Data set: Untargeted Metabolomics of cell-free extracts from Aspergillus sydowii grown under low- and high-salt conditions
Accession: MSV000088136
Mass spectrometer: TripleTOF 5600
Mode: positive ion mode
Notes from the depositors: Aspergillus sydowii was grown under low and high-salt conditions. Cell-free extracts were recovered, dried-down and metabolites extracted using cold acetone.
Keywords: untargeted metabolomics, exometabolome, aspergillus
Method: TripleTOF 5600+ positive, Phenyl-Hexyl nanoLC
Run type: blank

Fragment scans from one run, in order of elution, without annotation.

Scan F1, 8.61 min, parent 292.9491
274.8824 9
252.9200 18
247.0547 20
247.0159 20
246.9097 11
235.1711 19
235.0744 6
235.0222 12
234.9850 7
234.9094 100
216.8995 8
214.9162 8
205.0337 7
205.0011 8
204.8870 16
201.0451 6
201.0077 7
200.9327 5
189.0069 5
188.9819 5
188.9209 11
177.0039 10
176.9864 5
155.0373 4
149.0218 7
146.9962 10
136.9309 16
123.0456 5

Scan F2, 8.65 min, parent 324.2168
306.1344 18
306.1098 18
306.0591 12
305.9739 18
279.0943 64
278.0191 22
277.9814 28
266.0956 22
266.0224 22
266.0067 27
265.0368 16
236.9237 21
236.8614 41
236.2087 15
229.9237 15
224.9781 20
219.9012 74
215.0575 15
205.0801 55
201.8933 28
194.9682 9
192.9345 9
187.1542 9
178.9154 13
178.0851 9
149.0244 100
137.0949 12
136.9276 31

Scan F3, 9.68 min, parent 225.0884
211.0118 7
209.0302 100
207.1753 2
207.1359 3
207.0318 10
197.0964 5
192.9969 2
184.0109 2
183.9605 4
183.1094 4
182.9633 3
179.0657 5
179.0324 4
169.0974 3
169.0836 2
166.9592 2
155.0834 2
151.0335 3
147.0452 2
136.9296 2
123.0039 3
105.0352 3

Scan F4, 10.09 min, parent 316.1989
298.1862 7
298.0555 8
282.0515 28
275.0929 4
275.0080 5
273.0397 4
270.0963 14
270.0003 5
263.1493 100
257.2500 4
256.0284 4
245.1542 5
240.0706 6
229.0485 6
226.0476 7
224.0643 57
223.0653 23
214.0298 4
208.0323 16
207.0282 4
198.0343 11
191.9989 6
187.9815 7
186.1150 4
175.0972 81
157.0859 10
131.0698 8
87.0441 37

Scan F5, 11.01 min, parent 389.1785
389.1794 100
374.0853 1
372.1012 3
371.0869 1
356.0703 11
355.0650 1
328.2058 1
297.0985 1
297.0813 1
283.0439 1
281.0505 12
267.0024 3
225.0456 1
223.0665 12
209.0121 1
207.0300 5
191.0057 1
149.0439 4

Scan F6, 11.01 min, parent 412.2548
367.1960 100
366.7821 4
366.1713 14
366.1204 4
305.1673 12
231.1165 2

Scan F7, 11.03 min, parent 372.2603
372.2589 8
356.0714 100
355.0689 3
340.0392 2
327.2022 17
286.0099 4
282.0524 3
269.9799 3
268.0002 41
266.9995 17
133.0848 3
73.0477 5

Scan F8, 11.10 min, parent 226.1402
210.0272 100
209.0384 11
209.0260 9
208.1487 16
208.0708 25
208.0233 15
207.9446 76
203.0728 16
198.0994 9
190.0141 23
185.9320 15
185.0451 24
184.9868 72
184.9681 12
184.8823 14
180.0882 8
177.9242 13
167.9203 23
143.9597 95
142.0878 9
140.9922 15
139.9644 15
127.0067 24
121.0846 18
120.0795 60
115.9668 8
99.9694 10
86.0949 15

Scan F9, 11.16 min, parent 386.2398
386.2374 62
341.1844 100
323.1666 6
300.0716 3
296.1008 17
295.1834 3
295.1662 7
286.2880 3
282.0543 25
281.0505 9
253.1347 4
235.1182 11
226.0398 2
222.0851 10
221.0827 10
219.1239 3
208.0336 16
207.1198 4
207.0333 8
191.0886 4
177.1110 7
175.0989 3
170.0977 4
147.0660 6
133.0846 9
131.0694 3
103.0402 6
89.0617 2

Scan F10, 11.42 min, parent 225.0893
225.0870 100
211.0095 6
210.0816 2
209.0304 99
207.1756 3
207.1232 3
207.0366 9
203.0756 8
197.1022 2
192.9990 4
189.0548 4
184.0092 7
183.9663 14
181.0598 3
179.0730 3
179.0621 3
179.0308 5
169.0971 3
169.0844 4
167.0594 2
155.0725 4
151.0362 4
142.9529 4
138.9658 4
136.9283 2
123.0009 5
105.0351 4
81.0692 3

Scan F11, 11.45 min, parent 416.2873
416.2881 47
371.2269 100
327.1991 4
283.1751 3
221.1391 3
177.1111 14
133.0845 16
89.0596 7

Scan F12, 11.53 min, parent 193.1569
193.1580 100
175.1551 4
175.1442 10
175.1062 2
175.0390 2
175.0091 2
165.0616 3
165.0444 2
161.0889 2
158.0692 2
151.9508 4
149.1307 4
147.1322 2
147.0755 3
147.0571 6
146.9921 3
146.9663 2
146.9389 2
137.1285 3
137.0983 3
135.1152 6
135.0781 5
133.1013 2
119.0802 2
111.0828 2
95.0810 2
95.0486 3
69.0333 1

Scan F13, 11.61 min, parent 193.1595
193.1571 100
177.0755 1
175.1493 10
175.1401 3
175.1115 1
175.0899 3
175.0747 4
175.0246 4
165.1239 1
158.0712 2
151.9567 2
151.9470 3
151.0717 3
146.9991 1
146.9758 1
146.9430 3
137.0573 2
135.1219 4
135.0755 2
133.1008 6
123.0788 1
119.0847 3
118.9377 2
117.0906 5
111.0807 2
109.1037 2
107.0976 1
59.0529 1

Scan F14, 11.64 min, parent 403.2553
403.2593 21
385.2464 8
385.1986 3
357.2512 3
296.1313 2
295.1051 2
272.1592 69
266.9977 2
259.1817 4
254.1727 3
245.1846 100
244.1643 6
227.1385 15
217.0385 5
213.0830 4
199.1848 3
185.0766 11
159.0739 36
157.1360 4
157.0116 3
139.0010 4
131.0793 6
129.0183 3
86.0974 29

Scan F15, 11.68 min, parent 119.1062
119.1082 37
101.0987 3
91.0555 13
73.0669 6
73.0510 5
63.0471 38
61.0570 5
59.0521 100
57.0732 23

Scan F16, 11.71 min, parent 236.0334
236.0360 18
221.1524 9
219.1039 6
218.2011 100
218.0547 15
218.0222 26
208.1812 7
196.0037 9
194.9703 11
192.1838 13
180.1434 7
180.1082 19
178.1667 11
177.9945 83
176.1525 18
175.1503 8
162.0958 7
160.9891 13
159.9948 6
159.9801 27
158.0038 8
147.9817 16
145.9647 6
131.9881 22
129.9683 8
124.0489 9
123.0452 11
116.9624 11

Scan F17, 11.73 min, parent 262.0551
253.0691 4
243.9968 4
221.1554 40
221.1420 5
221.0303 100
220.9512 8
216.0296 9
204.0121 28
203.9996 18
203.0561 13
193.1662 6
190.0270 8
188.9856 14
186.0208 5
176.9807 8
175.0249 91
173.0164 4
172.0370 4
165.0962 7
160.0187 9
159.9827 8
158.9758 30
158.0036 22
157.9642 9
146.9957 11
145.9656 10
130.9869 13
129.9792 7

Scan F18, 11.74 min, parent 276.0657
246.9899 3
241.1073 5
236.0452 7
236.0236 4
235.0336 6
234.8626 11
230.1901 3
218.0593 6
218.0230 100
206.0400 6
200.9631 3
193.9667 3
191.0071 3
188.9826 3
188.0148 42
174.0331 10
172.8615 3
172.0164 6
171.9788 6
161.9701 7
161.9604 5
158.0207 4
146.9583 5
133.9333 3
131.9476 8
117.9354 6
114.9533 3
57.0757 3

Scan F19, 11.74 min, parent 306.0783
288.0376 7
269.9958 10
265.0770 7
265.0471 13
248.0321 10
247.8766 10
244.0442 3
236.0244 19
232.0175 6
219.1731 92
218.0224 100
217.0234 9
206.0288 6
188.0104 44
172.0212 28
158.9692 5
145.9697 7
72.9403 7

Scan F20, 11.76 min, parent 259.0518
241.0566 8
236.0303 7
218.0519 3
218.0242 57
217.9874 4
213.2274 3
203.1458 6
201.1920 5
189.1273 100
188.0108 23
185.1178 14
184.9826 7
184.8660 5
177.1641 3
175.1089 11
174.0272 8
172.0164 3
171.1737 4
171.1387 3
171.1145 4
147.1234 3
147.0752 3
135.1176 3
131.9492 7
129.0591 7
71.0871 7
59.0512 13
57.0721 5

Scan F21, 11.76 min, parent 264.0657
246.0550 7
246.0085 7
245.9543 9
245.8978 9
236.0286 12
223.0671 17
223.0291 40
219.1632 9
218.0220 100
207.0330 10
206.0216 17
205.9887 50
188.0117 65
177.0201 24
175.9753 11
172.0194 8
160.9525 9
159.9736 13
159.9445 11
158.9721 24
157.9669 12
148.9843 7
143.9825 12
140.0430 16
139.0382 24
133.9302 8
131.9531 9
124.0425 6

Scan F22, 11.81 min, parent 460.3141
460.3181 76
442.2076 9
415.2586 100
415.2416 39
397.2559 2
371.2287 15
370.1076 2
327.2024 2
265.1734 6
222.0885 4
221.1403 18
177.1098 21
133.0842 39
89.0621 14

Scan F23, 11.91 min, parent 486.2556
469.2277 100
451.2337 10
451.2094 11
423.2229 5
388.1288 3
367.2022 11
363.1624 17
349.1805 4
319.1409 4
305.1557 6
303.1459 3
302.0617 3
272.0443 2
261.1264 9
199.1022 4
195.1218 3
177.1135 3
175.0909 3
173.0748 8
155.0695 5
147.0955 3
147.0674 4
133.0840 9
111.0406 4
103.0378 6
99.0443 2
89.0635 4
87.0444 3

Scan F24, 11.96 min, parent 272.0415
272.0455 24
254.1007 2
254.0805 3
254.0190 7
254.0064 3
249.0302 18
231.0163 100
230.8845 2
230.2175 9
229.2281 3
228.0505 2
214.0957 2
214.0596 4
213.0078 23
212.2130 2
212.0378 2
202.9845 7
185.0084 6
170.9945 13
163.0485 5
160.9716 4
159.0083 3
158.9928 13
156.9793 33
128.9813 2
103.0726 2
57.0721 2

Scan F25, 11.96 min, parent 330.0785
312.0606 14
312.0331 21
312.0175 21
302.0194 46
298.0254 15
289.0511 15
284.0502 10
284.0332 67
284.0010 100
272.2632 19
267.0081 10
266.9939 7
266.0426 14
266.0218 49
266.0038 7
254.0231 7
253.9914 44
247.9968 7
243.0038 8
242.9861 7
240.0091 9
238.9967 10
238.0269 18
231.0156 14
223.0753 11
210.0390 6
165.9660 6
137.9767 3

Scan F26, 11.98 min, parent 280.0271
280.0287 32
257.0185 7
257.0048 3
252.0042 4
239.1594 8
239.0009 100
224.1700 3
222.1562 3
222.0883 3
211.0180 3
211.0050 12
207.9766 3
206.0959 19
205.0892 5
192.9914 6
150.0261 89
149.0228 90
138.0987 3
113.9636 7

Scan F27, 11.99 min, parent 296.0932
296.0945 4
278.1297 3
278.0974 8
255.0589 12
255.0454 8
255.0256 2
241.0400 15
240.0762 3
234.0097 6
226.0381 4
223.0279 91
208.0646 7
208.0358 10
207.0589 6
206.0947 3
205.0943 2
195.0431 4
185.0839 13
184.0186 13
167.0701 100
158.0544 4
149.0232 10
139.0812 3
139.0728 10

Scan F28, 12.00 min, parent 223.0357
209.0119 7
207.0325 100
177.0545 14
149.0223 13
139.0397 13

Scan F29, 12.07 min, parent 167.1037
167.1025 100
149.1305 2
149.0969 2
149.0600 3
149.0434 5
149.0236 27
139.0748 71
121.0620 6
121.0210 3
109.0228 2
73.0298 4
67.0569 10

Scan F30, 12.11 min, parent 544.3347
544.3266 38
499.2714 100
498.2372 11
498.2108 4
455.2247 8
426.2006 4
349.1881 4
261.1344 3
243.1248 7
239.1418 3
217.1099 3
195.1180 11
177.1129 7
175.0974 3
173.0778 4
155.0731 4
151.0913 4
133.0863 13

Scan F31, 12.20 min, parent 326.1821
309.2210 11
308.2604 14
291.1667 7
291.1426 17
285.2795 44
285.0274 44
281.1974 24
280.0201 40
279.9945 7
278.9355 34
267.8307 10
267.0229 26
264.9804 7
264.9672 7
252.0449 13
251.9755 32
237.9649 12
205.0865 12
204.0725 9
191.0908 100
183.9133 16
171.0828 8
159.1394 8
147.0697 29
147.0595 7
136.0753 9
103.0400 61
89.0573 11

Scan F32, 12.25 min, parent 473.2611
473.2669 60
341.2073 20
323.1789 15
279.1483 14
207.1256 14
177.1136 79
147.0658 45
133.0819 100
131.0784 6
131.0703 49
117.0916 3
103.0377 78
89.0596 60
87.0461 13

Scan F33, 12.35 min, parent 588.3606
588.3569 86
543.3039 100
543.2784 17
542.2603 3
541.2472 3
455.2407 6
437.2401 9
411.2112 2
393.2202 5
349.1732 3
331.1742 3
305.1606 8
287.1540 4
283.1829 3
261.1330 2
243.1256 7
221.1405 2
217.1298 3
195.1258 2
177.1248 3
177.1122 6
155.0682 11
133.0866 16
111.0460 3
99.0479 3
89.0581 4

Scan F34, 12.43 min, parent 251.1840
233.1367 40
233.0783 3
233.0528 7
233.0406 8
223.1699 2
223.1408 2
215.1230 4
209.9457 2
209.0826 7
205.0894 4
205.0515 10
205.0176 3
195.1006 4
193.1453 3
192.9336 2
191.9159 2
178.0931 5
177.0938 5
177.0547 12
159.0449 12
157.0998 4
149.0241 25
139.0394 100
121.0279 24
75.0279 4
71.0847 3

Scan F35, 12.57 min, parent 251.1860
233.1892 5
233.1340 46
233.0931 3
232.9472 3
223.1758 3
215.1268 3
209.9244 2
209.1278 3
209.0815 4
209.0636 3
205.0855 4
195.1026 5
191.1475 3
177.0545 11
175.1284 4
174.9962 2
167.1060 3
163.0745 3
157.1051 3
149.0230 29
139.0386 100
129.0713 4
121.0278 30
120.0561 2
117.0909 8
75.0261 4
71.0886 3
59.0514 6

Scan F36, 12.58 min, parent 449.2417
433.0811 7
431.2284 8
431.2062 3
345.0182 14
345.0014 5
344.0123 6
343.0422 2
343.0151 11
341.0218 2
284.1662 4
284.1527 2
261.1591 100
233.1640 7
142.0855 27
114.0913 8

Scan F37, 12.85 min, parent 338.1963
323.0346 4
320.0720 4
320.0546 6
305.0348 4
297.1117 4
297.0869 18
297.0430 4
296.9840 4
291.9784 5
281.0540 100
273.9273 25
261.8951 3
247.8935 4
246.0001 4
245.9061 3
245.8857 4
243.8987 5
243.8814 3
227.8886 4
173.0847 4
172.0150 4
167.0989 4
155.0644 8
133.0851 5
129.0494 5
103.0794 3
89.0592 14
60.0590 4

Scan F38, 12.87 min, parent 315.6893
307.6841 14
307.1881 22
307.1658 27
298.0642 14
297.9460 19
297.8352 14
286.0536 42
285.1630 14
282.0606 38
275.0289 14
270.1095 15
232.1293 21
226.0423 12
224.0670 37
224.0507 12
223.0572 25
221.1346 15
219.1330 16
217.1092 15
210.1160 49
207.0345 28
188.1012 15
183.9237 26
177.1125 62
166.0916 34
144.0749 66
133.0869 100
89.0607 74

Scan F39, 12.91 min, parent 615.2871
557.2682 9
407.2219 39
363.1783 42
363.1630 15
361.1458 15
305.1601 40
235.1074 19
217.1149 17
209.1022 45
207.1218 28
207.1160 14
195.1308 43
191.0851 27
177.1135 24
173.0805 25
163.1059 15
155.0716 49
153.0484 10
147.0980 39
147.0649 64
133.0860 18
131.0653 13
125.0624 13
111.0439 16
103.0759 17
103.0371 100
99.0545 10
87.0428 37

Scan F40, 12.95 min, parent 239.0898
239.0872 100
223.0903 1
223.0722 1
221.1500 1
221.1228 2
221.0854 10
221.0420 1
203.1802 1
203.0663 2
203.0325 2
197.9436 1
197.0885 1
194.9315 1
193.1620 1
193.0855 1
193.0466 2
193.0360 1
193.0021 2
185.8943 2
181.0743 1
171.1186 1
169.1009 1
165.1613 1
163.0746 2
155.0884 2
151.0329 2
119.0855 1
81.0679 1

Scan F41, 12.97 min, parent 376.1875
376.1847 100
360.0656 98
359.0754 7
358.1844 4
358.1247 5
358.0737 8
323.0125 6
317.0867 4
317.0314 4
289.0064 8
286.0475 5
271.9959 28
271.9521 8
270.9923 21
270.9000 3
269.9980 38
268.9924 11
263.1052 7
263.0908 7
261.1685 4
248.0336 3
235.1113 76
226.9207 3
202.0209 5
175.0831 10
86.0977 48
75.0436 4
73.0499 8

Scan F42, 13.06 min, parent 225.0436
225.0467 47
210.9937 3
209.0176 36
207.0328 100
192.9797 8
184.0111 2
183.9681 2
183.9564 2
169.0811 2

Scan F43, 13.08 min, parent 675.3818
675.3748 100
657.3376 12
565.8692 11
331.1685 26
287.1638 8
287.1489 5
261.1573 10
243.1188 30
239.1435 2
221.1437 10
219.1074 2
217.1112 19
199.0936 20
177.1112 23
173.0841 11
155.0716 27
151.1000 8
145.0858 4
137.0633 11
133.0870 38
131.0615 4
129.0486 10
99.0439 16
89.0622 40
87.0427 9
86.1000 4
73.0655 3
69.0340 7

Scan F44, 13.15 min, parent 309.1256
309.1297 100
291.1448 6
291.0816 3
291.0130 5
290.9052 4
272.8816 27
268.0551 3
268.0011 3
263.1221 14
263.0280 4
258.8612 6
254.8671 17
249.8449 3
232.9880 3
221.1544 68
221.0817 8
220.1806 4
208.1810 7
203.1435 3
195.0983 5
193.1602 15
180.1138 5
177.1023 5
175.1475 4
174.0589 24
165.0880 13
137.0926 3
128.0537 6

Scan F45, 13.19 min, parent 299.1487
283.0544 100
282.0311 8
281.0629 10
281.0461 5
267.0184 12
165.0776 21
147.0801 6
147.0674 20
135.0817 74
129.0545 35
119.0888 5
111.0391 7
107.0903 11
87.0432 4
85.0299 6
83.0512 7
69.0359 12

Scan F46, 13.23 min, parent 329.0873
311.0576 27
309.0720 4
309.0534 6
293.0593 12
291.0691 5
291.0474 24
288.0606 100
283.0531 81
271.2645 90
270.0578 20
265.0361 19
252.9986 13
247.0281 75
242.0310 11
242.0193 20
241.0477 6
241.0163 5
229.2216 13
229.0150 17
214.0291 6
201.0068 6
199.1729 8
198.0318 25
182.0140 9
176.9883 9
174.9902 28
158.9725 13
98.9839 28

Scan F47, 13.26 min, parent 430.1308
430.1318 34
412.1182 100
394.1181 3
384.1122 2
370.1053 6
366.1125 4
342.0187 4
322.1158 3
302.0375 4
242.0331 7

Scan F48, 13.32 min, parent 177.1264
177.1279 100
162.1055 5
159.1224 2
158.9665 2
149.0952 2
149.0587 6
149.0243 9
131.0489 12
89.0610 88
61.0311 24

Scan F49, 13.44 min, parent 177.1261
177.1271 100
162.1027 1
159.1169 4
158.9674 1
149.0962 1
149.0590 3
149.0231 5
131.0846 2
131.0488 8
89.0603 45
61.0304 13
59.0511 1

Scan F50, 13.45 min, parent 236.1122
221.1440 11
218.2010 28
218.0570 6
218.0310 7
218.0122 4
177.9962 25
177.9815 4
159.9830 9
159.9725 5
159.0646 100
149.9626 2
147.9813 4
131.9861 3

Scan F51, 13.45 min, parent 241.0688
241.0687 100
225.0394 1
223.2187 1
223.1323 1
223.0644 18
207.0341 9
205.1957 2
199.9786 4
183.0009 4
182.9866 1
181.0445 22
159.0806 1
159.0652 5
158.9748 6
155.9850 3
153.1231 7
141.9588 3
140.9620 2
139.1437 1
135.1141 3
114.9822 1
111.1143 1
109.1031 1
105.0348 1
71.0850 1
69.0702 1
55.0592 1
